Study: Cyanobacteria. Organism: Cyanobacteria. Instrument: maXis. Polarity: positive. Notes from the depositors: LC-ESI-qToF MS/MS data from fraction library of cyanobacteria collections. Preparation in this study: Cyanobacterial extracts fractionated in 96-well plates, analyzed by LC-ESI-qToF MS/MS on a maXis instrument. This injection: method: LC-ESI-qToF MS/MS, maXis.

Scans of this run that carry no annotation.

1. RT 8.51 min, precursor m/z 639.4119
337.023 (325) 348.760 (233) 422.237 (408) 442.212 (286) 451.215 (364) 452.208 (301)
465.230 (422) 466.229 (486) 492.215 (437) 493.258 (301) 504.247 (461) 521.258 (689)
537.248 (316) 538.253 (961) 539.263 (364) 547.243 (238) 549.247 (320) 561.243 (325)
565.240 (1000) 566.246 (403) 571.341 (335) 621.270 (320)

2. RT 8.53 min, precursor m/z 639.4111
205.102 (356) 226.943 (593) 261.103 (400) 288.926 (341) 387.206 (348) 419.874 (467)
451.213 (689) 465.222 (452) 491.241 (474) 493.251 (667) 538.258 (652) 539.265 (467)
561.246 (1000) 563.059 (437) 565.236 (644) 607.387 (370) 621.262 (933) 622.465 (370)
624.273 (393) 636.412 (356) 637.289 (578) 639.407 (467)

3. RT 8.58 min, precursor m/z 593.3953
158.969 (101) 394.073 (100) 431.185 (108) 446.208 (107) 447.213 (183) 448.230 (115)
454.253 (93) 459.211 (156) 460.224 (293) 461.232 (333) 462.237 (122) 488.258 (98)
490.273 (91) 492.246 (100) 505.223 (298) 505.267 (142) 506.238 (132) 533.253 (1000)
534.257 (320) 535.264 (149) 564.230 (261) 565.305 (105)

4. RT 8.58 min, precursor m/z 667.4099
200.947 (169) 421.200 (177) 437.229 (175) 479.208 (309) 490.231 (234) 502.193 (191)
505.182 (212) 506.183 (216) 517.222 (541) 518.226 (191) 535.270 (273) 536.270 (219)
563.264 (762) 564.262 (401) 566.246 (175) 580.266 (353) 581.265 (184) 589.244 (409)
621.270 (439) 649.265 (1000) 650.267 (494) 651.273 (180)

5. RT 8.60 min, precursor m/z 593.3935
188.127 (87) 206.001 (81) 344.842 (82) 431.187 (79) 435.253 (85) 447.220 (97)
460.225 (277) 461.230 (234) 462.229 (96) 463.244 (81) 473.193 (113) 492.248 (117)
505.224 (240) 533.253 (1000) 534.255 (280) 535.272 (93) 549.253 (90) 564.233 (94)
565.276 (160) 572.367 (84) 575.275 (85) 591.323 (90)

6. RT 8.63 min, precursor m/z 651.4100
234.826 (220) 280.078 (205) 339.291 (289) 373.267 (213) 437.229 (286) 487.220 (256)
531.207 (289) 532.204 (264) 535.224 (253) 545.217 (268) 547.846 (198) 564.249 (249)
573.251 (1000) 574.247 (330) 575.269 (220) 584.826 (205) 590.271 (213) 601.241 (216)
602.242 (264) 605.275 (370) 633.266 (506) 634.270 (268)

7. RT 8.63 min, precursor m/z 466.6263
208.997 (963) 262.940 (728) 269.083 (728) 269.145 (928) 288.917 (637) 330.920 (673)
333.226 (654) 355.299 (728) 365.304 (764) 366.270 (654) 385.189 (618) 390.323 (654)
393.068 (673) 420.195 (818) 427.309 (746) 433.232 (654) 437.262 (764) 443.127 (818)
445.157 (855) 457.159 (1000) 463.276 (654) 463.781 (709)

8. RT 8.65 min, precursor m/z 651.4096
421.193 (97) 436.224 (98) 444.202 (79) 473.195 (150) 486.201 (84) 487.212 (169)
490.198 (83) 499.212 (124) 500.208 (98) 513.190 (132) 519.216 (82) 529.222 (84)
545.240 (94) 563.265 (197) 564.266 (90) 573.247 (1000) 574.250 (389) 601.244 (185)
602.242 (151) 605.272 (89) 633.270 (282) 634.269 (170)

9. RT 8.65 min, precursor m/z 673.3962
119.995 (285) 227.059 (187) 263.179 (220) 267.115 (187) 288.924 (238) 290.957 (243)
365.205 (271) 380.771 (257) 391.196 (243) 436.522 (238) 437.829 (192) 509.200 (201)
514.237 (205) 555.196 (215) 568.192 (196) 570.262 (187) 613.227 (1000) 614.240 (603)
625.247 (224) 641.235 (617) 652.275 (210) 670.454 (290)

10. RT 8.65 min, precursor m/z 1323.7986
226.946 (37) 242.920 (36) 243.938 (43) 325.179 (37) 335.179 (36) 487.213 (38)
641.234 (55) 651.278 (40) 661.336 (38) 673.262 (1000) 674.267 (399) 675.265 (133)
676.287 (65) 677.252 (54) 677.702 (43) 683.303 (38) 691.258 (47) 984.240 (36)
1237.892 (49) 1280.636 (36) 1301.713 (49) 1301.979 (39)

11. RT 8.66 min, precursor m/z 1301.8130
226.952 (45) 289.913 (41) 573.238 (81) 574.244 (48) 591.266 (44) 619.355 (37)
633.267 (177) 634.273 (80) 635.262 (51) 649.417 (40) 650.005 (36) 651.280 (1000)
652.283 (328) 652.580 (47) 653.279 (166) 654.292 (52) 709.333 (35) 736.768 (44)
825.371 (39) 966.746 (35) 1234.744 (46) 1245.858 (37)

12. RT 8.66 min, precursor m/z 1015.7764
158.964 (73) 165.019 (35) 224.923 (36) 226.952 (40) 295.188 (36) 323.151 (33)
362.916 (34) 385.913 (39) 405.111 (44) 567.813 (35) 613.452 (44) 622.221 (33)
672.708 (33) 673.263 (1000) 673.420 (36) 674.267 (291) 675.269 (167) 676.276 (62)
680.305 (39) 695.234 (43) 830.816 (41) 926.207 (36)
